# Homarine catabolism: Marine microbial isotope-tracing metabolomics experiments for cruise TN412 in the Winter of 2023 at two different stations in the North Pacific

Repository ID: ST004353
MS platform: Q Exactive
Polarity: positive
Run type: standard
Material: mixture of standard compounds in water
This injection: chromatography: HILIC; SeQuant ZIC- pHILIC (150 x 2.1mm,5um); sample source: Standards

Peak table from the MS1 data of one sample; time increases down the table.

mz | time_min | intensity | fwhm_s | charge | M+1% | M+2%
171.138 | 22.42 | 2.9e4 | 38 | - | - | -
498.916 | 22.42 | 2.8e4 | 28 | - | - | -
123.067 | 22.43 | 4.2e4 | 33 | - | - | -
267.976 | 22.43 | 2.6e4 | 41 | - | - | -
92.037 | 22.46 | 1.6e5 | 37 | - | - | -
254.999 | 22.46 | 2.5e4 | 44 | - | - | -
140.004 | 22.48 | 2.2e5 | 10 | - | - | -
176.093 | 22.48 | 4.8e4 | 41 | - | - | -
88.024 | 22.48 | 3.1e4 | 8 | - | - | -
226.180 | 22.48 | 3.0e4 | 21 | - | - | -
139.988 | 22.48 | 2.9e4 | 11 | - | - | -
118.035 | 22.49 | 1.8e5 | 5 | - | - | -
228.196 | 22.49 | 9.6e4 | 565 | - | - | -
647.884 | 22.49 | 2.7e4 | 98 | - | - | -
110.060 | 22.52 | 2.8e4 | 51 | - | - | -
257.267 | 22.54 | 2.9e4 | 25 | - | - | -
83.039 | 22.56 | 3.3e4 | 23 | - | - | -
120.973 | 22.57 | 3.1e4 | 24 | - | - | -
116.082 | 22.57 | 2.6e4 | 10 | - | - | -
130.061 | 22.59 | 2.6e4 | 37 | - | - | -
229.072 | 22.60 | 2.6e4 | 15 | - | - | -
94.546 | 22.62 | 8.7e4 | 21 | - | - | -
117.103 | 22.62 | 2.5e4 | 23 | - | - | -
103.087 | 22.63 | 1.2e5 | 7 | - | - | -
89.071 | 22.63 | 4.3e4 | 40 | - | - | -
134.071 | 22.63 | 2.5e4 | 109 | - | - | -
119.082 | 22.65 | 6.2e4 | 7 | - | - | -
220.919 | 22.65 | 2.5e4 | 9 | - | - | -
416.979 | 22.65 | 2.5e4 | 16 | - | - | -
113.071 | 22.71 | 1.4e5 | 159 | - | - | -
137.082 | 22.71 | 5.1e4 | 64 | - | - | -
139.112 | 22.73 | 2.7e4 | 55 | - | - | -
178.123 | 22.73 | 2.5e4 | 60 | - | - | -
110.072 | 22.74 | 1.1e5 | 131 | - | - | -
142.004 | 22.74 | 3.2e4 | 11 | - | - | -
181.122 | 22.74 | 2.4e4 | 79 | - | - | -
240.142 | 22.76 | 2.6e4 | 24 | - | - | -
145.934 | 22.77 | 2.8e4 | 60 | - | - | -
99.067 | 22.77 | 2.4e4 | 29 | - | - | -
173.081 | 22.79 | 2.8e4 | 25 | - | - | -
97.076 | 22.82 | 1.6e5 | 28 | - | - | -
73.077 | 22.82 | 1.2e5 | 6 | - | - | -
94.546 | 22.82 | 9.2e4 | 11 | - | - | -
87.092 | 22.82 | 7.0e4 | 5 | - | - | -
103.051 | 22.82 | 5.8e4 | 69 | - | - | -
141.113 | 22.82 | 5.1e4 | 4 | - | - | -
128.954 | 22.82 | 4.6e4 | 5 | - | - | -
162.076 | 22.82 | 4.2e4 | 11 | - | - | -
115.050 | 22.82 | 3.4e4 | 27 | - | - | -
156.077 | 22.82 | 2.9e4 | 21 | - | - | -
166.098 | 22.82 | 2.8e4 | 20 | - | - | -
71.061 | 22.82 | 2.7e4 | 12 | - | - | -
137.984 | 22.82 | 2.6e4 | 55 | - | - | -
130.159 | 22.82 | 2.5e4 | 34 | - | - | -
181.939 | 22.82 | 2.5e4 | 22 | - | - | -
79.018 | 22.83 | 4.2e4 | 23 | - | - | -
104.908 | 22.83 | 3.7e4 | 20 | - | - | -
111.081 | 22.85 | 3.0e4 | 65 | - | - | -
308.991 | 22.85 | 2.8e4 | 90 | - | - | -
91.543 | 22.87 | 9.6e4 | 50 | - | - | -
154.097 | 22.90 | 3.0e4 | 10 | - | - | -
114.956 | 22.91 | 2.0e5 | 118 | - | - | -
149.082 | 22.91 | 3.2e4 | 48 | - | - | -
116.082 | 22.91 | 3.1e4 | 12 | - | - | -
157.122 | 22.91 | 2.5e4 | 24 | - | - | -
87.092 | 22.93 | 6.7e4 | 6 | - | - | -
83.018 | 22.93 | 5.4e4 | 19 | - | - | -
114.055 | 22.96 | 2.6e4 | 15 | - | - | -
151.112 | 22.97 | 2.4e4 | 129 | - | - | -
102.034 | 22.99 | 8.8e4 | 75 | - | - | -
116.989 | 22.99 | 8.0e4 | 39 | - | - | -
247.961 | 22.99 | 3.5e4 | 34 | - | - | -
243.016 | 22.99 | 2.5e4 | 10 | - | - | -
94.546 | 23.02 | 1.1e5 | 13 | - | - | -
77.039 | 23.04 | 8.6e4 | 34 | - | - | -
132.966 | 23.08 | 2.1e5 | 39 | - | - | -
475.935 | 23.08 | 2.8e4 | 8 | - | - | -
83.038 | 23.10 | 9.8e4 | 12 | - | - | -
199.042 | 23.11 | 2.0e5 | 540 | - | - | -
157.980 | 23.11 | 9.9e4 | 309 | - | - | -
271.008 | 23.11 | 5.5e4 | 62 | - | - | -
498.951 | 23.11 | 2.7e4 | 72 | - | - | -
517.892 | 23.11 | 2.5e4 | 42 | - | - | -
112.062 | 23.13 | 1.7e5 | 12 | - | - | -
77.039 | 23.13 | 1.2e5 | 5 | 1 | 11 | -
142.002 | 23.13 | 8.4e4 | 80 | - | - | -
159.022 | 23.13 | 7.3e4 | 5 | - | - | -
96.045 | 23.13 | 6.0e4 | 18 | - | - | -
232.984 | 23.13 | 5.3e4 | 272 | - | - | -
124.051 | 23.13 | 4.6e4 | 109 | - | - | -
85.051 | 23.13 | 4.4e4 | 8 | - | - | -
137.057 | 23.13 | 3.9e4 | 6 | - | - | -
97.051 | 23.13 | 3.2e4 | 11 | - | - | -
120.056 | 23.13 | 3.1e4 | 23 | - | - | -
502.915 | 23.13 | 3.1e4 | 65 | - | - | -
105.070 | 23.13 | 2.5e4 | 27 | - | - | -
182.024 | 23.14 | 9.7e4 | 117 | - | - | -
171.959 | 23.14 | 7.9e4 | 112 | - | - | -
97.040 | 23.14 | 7.1e4 | 10 | - | - | -
96.056 | 23.14 | 6.5e4 | 16 | - | - | -
